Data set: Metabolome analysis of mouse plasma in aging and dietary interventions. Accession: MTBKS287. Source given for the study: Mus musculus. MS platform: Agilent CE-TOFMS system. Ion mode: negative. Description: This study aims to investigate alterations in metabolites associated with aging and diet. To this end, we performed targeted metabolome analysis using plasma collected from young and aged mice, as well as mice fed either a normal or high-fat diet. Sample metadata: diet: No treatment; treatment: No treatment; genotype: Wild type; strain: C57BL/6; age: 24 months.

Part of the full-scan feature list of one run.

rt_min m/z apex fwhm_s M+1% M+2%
2.52 61.865 1.4e3 9 - -
2.53 92.196 4.9e3 4 - -
2.53 92.375 3.0e3 4 - -
2.53 62.027 2.3e3 4 - -
2.53 61.646 1.6e3 5 - -
2.54 120.421 4.4e3 6 - -
2.54 65.998 1.5e3 4 - -
2.57 58.616 3.6e3 12 - -
2.57 118.324 1.9e3 6 - -
2.58 61.555 1.7e3 6 - -
2.59 58.776 4.2e3 5 - -
2.60 60.148 6.8e3 3 - -
2.60 60.351 5.1e3 3 - -
2.60 61.418 1.8e3 7 - -
2.60 118.971 1.7e3 4 - -
2.62 120.523 3.7e3 9 - -
2.63 194.984 2.7e3 15 - -
2.63 61.190 2.3e3 10 - -
2.63 61.701 1.5e3 4 - -
2.64 121.252 2.3e3 7 - -
2.66 60.166 6.9e3 20 - -
2.66 121.291 2.0e3 3 - -
2.67 118.704 1.6e3 5 - -
2.68 92.132 1.0e4 4 - -
2.69 119.783 9.5e3 8 - -
2.69 120.173 7.2e3 10 - -
2.69 60.279 5.5e3 6 - -
2.69 120.345 4.6e3 3 - -
2.69 60.863 2.7e3 5 - -
2.69 60.936 2.5e3 4 - -
2.69 123.993 1.9e3 17 - -
2.70 120.211 6.0e3 4 - -
2.70 61.317 2.0e3 6 - -
2.72 58.512 2.3e3 5 - -
2.72 92.548 1.8e3 4 - -
2.73 61.263 2.2e3 11 - -
2.73 118.337 2.0e3 5 - -
2.74 92.190 4.8e3 13 - -
2.76 120.753 2.9e3 7 - -
2.77 92.218 4.2e3 5 - -
2.77 92.279 3.7e3 7 - -
2.77 118.198 2.0e3 4 - -
2.77 121.669 1.6e3 5 - -
2.77 89.024 1.4e3 29 - -
2.78 92.162 5.4e3 4 - -
2.79 194.989 2.4e3 5 - -
2.79 61.545 1.5e3 5 - -
2.80 60.112 8.8e3 6 - -
2.81 60.215 6.4e3 7 - -
2.82 60.491 4.0e3 4 - -
2.82 118.109 2.0e3 6 - -
2.83 119.943 7.1e3 6 - -
2.83 118.261 2.1e3 7 - -
2.85 61.783 1.4e3 6 - -
2.86 58.874 4.2e3 10 - -
2.86 77.023 2.5e3 5 - -
2.86 682.024 1.6e3 22 - -
2.86 61.819 1.5e3 7 - -
2.86 121.804 1.4e3 5 - -
2.88 121.778 1.4e3 6 - -
2.89 58.802 4.1e3 6 - -
2.89 120.728 3.0e3 5 - -
2.90 58.535 2.9e3 4 - -
2.91 118.046 1.8e3 6 - -
2.93 122.036 2.8e3 7 - -
2.93 120.932 2.5e3 11 - -
2.93 118.856 1.7e3 5 - -
2.97 120.574 3.6e3 11 - -
2.97 123.989 2.2e3 17 - -
2.98 194.989 2.8e3 6 - -
2.98 120.971 2.3e3 5 - -
2.99 120.319 5.1e3 7 - -
2.99 94.016 4.4e3 31 - -
2.99 61.472 1.8e3 5 - -
2.99 118.653 1.8e3 5 - -
2.99 117.978 1.5e3 6 - -
3.00 60.184 6.6e3 37 - -
3.00 120.689 3.0e3 5 - -
3.00 61.135 2.4e3 5 - -
3.02 61.445 1.8e3 6 - -
3.03 61.418 1.7e3 7 - -
3.05 682.030 1.5e3 9 - -
3.06 59.868 8.4e3 9 - -
3.06 121.900 1.4e3 5 - -
3.08 94.991 1.5e3 9 - -
3.08 92.683 1.4e3 7 - -
3.09 58.506 2.3e3 7 - -
3.09 118.022 1.7e3 7 - -
3.10 60.545 3.9e3 7 - -
3.10 118.362 1.9e3 9 - -
3.11 118.825 1.7e3 7 - -
3.12 59.886 8.3e3 6 - -
3.13 60.799 2.9e3 5 - -
3.13 92.358 2.8e3 3 - -
3.15 106.021 2.0e3 17 - -
3.15 118.198 1.9e3 5 - -
3.16 121.611 1.7e3 13 - -
3.17 61.272 2.1e3 5 - -
3.17 61.408 1.7e3 5 - -
3.18 92.146 1.0e4 10 - -
